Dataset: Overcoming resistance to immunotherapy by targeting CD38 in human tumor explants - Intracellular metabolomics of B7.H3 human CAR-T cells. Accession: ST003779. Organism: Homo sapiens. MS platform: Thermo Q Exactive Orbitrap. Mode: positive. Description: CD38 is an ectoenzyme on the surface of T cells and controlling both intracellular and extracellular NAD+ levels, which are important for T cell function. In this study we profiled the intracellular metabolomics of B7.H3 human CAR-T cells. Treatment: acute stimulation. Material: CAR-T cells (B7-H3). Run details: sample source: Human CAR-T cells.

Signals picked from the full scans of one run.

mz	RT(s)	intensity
226.109	43	3.5e5
185.092	43	3.2e5
119.082	46	9.0e5
144.113	58	1.4e6
102.066	58	1.0e6
116.082	58	1.0e6
131.082	58	9.7e5
197.104	58	9.7e5
195.125	58	6.4e5
172.108	58	6.2e5
222.135	58	5.3e5
146.093	58	4.9e5
250.130	58	4.5e5
259.130	58	4.4e5
224.115	58	4.3e5
75.055	58	4.2e5
203.104	58	3.8e5
235.130	58	3.7e5
212.115	58	3.7e5
263.125	58	3.3e5
103.087	61	1.3e6
128.118	61	5.1e5
119.082	62	1.1e6
137.082	68	1.7e6
119.082	68	6.6e5
136.087	81	2.9e6
154.098	81	2.6e6
179.093	81	2.5e6
163.098	81	2.4e6
149.082	81	2.2e6
126.103	81	2.0e6
193.109	81	2.0e6
123.067	81	2.0e6
167.093	81	1.7e6
175.098	81	1.7e6
181.109	81	1.6e6
128.082	81	1.5e6
165.114	81	1.4e6
156.077	81	1.4e6
220.120	81	1.4e6
